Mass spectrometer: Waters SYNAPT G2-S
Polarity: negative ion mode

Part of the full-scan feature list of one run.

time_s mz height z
11 242.942 3.2e2 -
24 242.943 3.5e2 -
32 262.929 1.3e3 -
33 276.954 2.7e3 -
35 232.922 3.3e3 -
37 145.098 1.0e3 -
39 165.040 4.9e3 -
39 215.032 2.8e3 -
39 124.991 2.1e3 -
39 217.030 1.3e3 -
40 191.056 5.3e3 -
40 177.040 4.5e3 -
40 152.002 4.5e3 -
40 351.055 3.9e3 -
40 451.107 2.8e3 -
40 300.038 2.7e3 -
40 114.031 1.9e3 -
40 835.271 1.4e3 -
40 182.012 1.3e3 -
40 143.035 1.1e3 -
40 391.098 1.0e3 -
40 185.057 9.3e2 -
40 308.097 8.2e2 -
40 281.087 7.1e2 -
40 154.062 5.6e2 -
41 117.019 4.8e3 -
41 466.120 4.6e3 -
41 387.112 4.5e3 -
41 763.182 3.2e3 -
41 144.030 2.6e3 -
41 503.158 2.5e3 -
41 549.161 1.9e3 -
41 223.045 1.8e3 -
41 163.025 1.4e3 -
41 225.051 9.3e2 -
41 126.019 8.2e2 -
41 242.078 8.0e2 -
41 175.013 7.1e2 -
41 304.032 6.4e2 -
41 240.019 5.5e2 -
41 152.996 4.0e2 -
42 173.057 5.1e3 -
42 111.020 5.1e3 -
42 369.101 4.6e3 -
42 273.027 4.1e3 -
42 155.009 3.5e3 -
42 146.046 2.0e3 -
42 119.035 1.7e3 -
42 207.051 1.5e3 -
42 241.979 1.3e3 -
42 173.093 9.8e2 -
42 113.024 9.2e2 -
42 298.023 7.2e2 -
42 103.003 6.3e2 -
42 187.108 6.0e2 -
42 673.225 4.8e2 -
42 296.007 3.4e2 -
42 247.045 3.3e2 -
43 295.059 4.4e3 -
43 159.030 2.7e3 -
43 106.981 2.5e3 -
43 163.061 2.3e3 -
43 254.033 1.9e3 -
43 158.045 1.6e3 -
43 194.996 1.2e3 -
43 322.043 1.1e3 -
43 243.016 9.0e2 -
43 212.023 8.7e2 -
43 337.075 8.7e2 -
43 311.097 6.9e2 -
43 275.039 4.3e2 -
44 188.056 1.7e3 -
44 157.014 1.3e3 -
44 234.991 1.1e3 -
44 226.020 8.8e2 -
44 178.018 5.2e2 -
46 187.072 2.9e3 -
46 235.040 2.7e3 -
46 111.224 1.2e3 -
46 111.212 1.0e3 -
46 191.328 9.9e2 -
46 252.054 9.0e2 -
46 111.263 6.6e2 -
46 127.052 4.7e2 -
46 191.291 4.7e2 -
47 435.955 4.5e3 -
47 191.451 1.1e3 -
47 111.247 1.1e3 -
47 152.986 9.1e2 -
47 245.030 8.6e2 -
47 265.050 7.7e2 -
47 191.366 7.7e2 -
47 191.346 7.5e2 -
47 473.910 6.4e2 -
47 111.252 5.4e2 -
47 236.022 3.4e2 -
47 295.011 3.4e2 -
48 1181.335 3.9e3 -
48 442.981 3.2e3 1
48 458.955 2.6e3 1
48 635.005 1.6e3 -
48 208.028 1.5e3 -
48 310.968 1.4e3 -
48 313.114 1.2e3 -
48 650.980 1.2e3 -
48 191.237 8.9e2 -
48 326.942 6.6e2 -
48 339.031 6.4e2 -
48 464.962 6.3e2 -
48 496.911 6.1e2 -
48 111.257 5.8e2 -
49 273.027 3.3e3 1
49 505.042 1.7e3 -
49 220.976 1.7e3 -
49 391.031 1.6e3 -
49 480.937 8.5e2 -
49 359.156 8.1e2 -
49 348.923 5.3e2 -
49 556.922 3.5e2 -
49 381.013 3.2e2 -
50 127.040 4.4e3 -
50 103.040 3.4e3 -
50 489.070 2.1e3 -
50 251.077 1.9e3 -
50 271.056 1.9e3 -
50 317.048 1.5e3 -
50 348.086 1.4e3 -
50 137.024 5.1e2 -
50 184.957 4.8e2 -
50 314.098 4.3e2 -
50 279.071 3.8e2 -
50 186.040 3.5e2 -
51 190.072 3.2e3 -
51 160.062 2.5e3 -
51 290.088 2.4e3 1
51 156.030 2.1e3 -
51 195.051 1.8e3 -
51 111.045 1.5e3 -
51 347.039 1.4e3 -
51 200.056 1.3e3 -
51 267.108 1.3e3 -
51 206.972 1.2e3 -
51 216.051 1.1e3 -
51 112.040 1.0e3 -
51 110.025 9.0e2 -
51 278.087 6.6e2 -
51 203.067 6.3e2 -
51 295.099 6.3e2 -
51 253.046 5.7e2 -
51 204.033 5.4e2 -
52 297.118 3.4e3 -
52 145.014 3.0e3 -
52 256.093 2.6e3 -
52 690.204 2.2e3 -
52 145.025 2.0e3 -
52 187.072 1.9e3 -
52 173.057 1.9e3 -
52 204.087 1.7e3 -
52 236.971 1.3e3 -
52 158.045 1.2e3 -
52 339.013 7.1e2 -
52 359.046 6.2e2 -
52 207.014 6.1e2 -
52 184.986 5.8e2 -
52 282.030 4.0e2 -
52 219.051 3.3e2 -
53 305.017 4.2e3 -
53 662.210 4.2e3 -
53 346.054 3.5e3 -
53 362.049 3.3e3 -
53 189.981 3.0e3 -
53 389.106 2.9e3 1
53 113.024 2.7e3 -
53 111.020 2.7e3 -
53 211.001 2.7e3 -
53 191.002 2.5e3 -
53 174.040 2.1e3 -
53 141.019 1.9e3 -
53 130.051 1.8e3 -
53 476.104 1.7e3 -
53 313.113 1.4e3 -
53 131.034 1.4e3 -
53 182.997 8.1e2 -
53 341.144 7.7e2 -
53 248.022 7.0e2 -
53 337.074 4.9e2 -
53 260.971 3.2e2 -
53 132.066 3.2e2 -
54 124.040 4.4e3 -
54 329.086 3.5e3 -
54 247.002 2.8e3 -
54 206.049 1.9e3 1
54 244.975 1.7e3 -
54 165.019 1.7e3 -
54 218.012 1.6e3 -
54 279.017 1.6e3 -
54 227.023 1.4e3 -
54 234.006 5.1e2 -
55 268.049 2.4e3 -
55 299.135 2.4e3 -
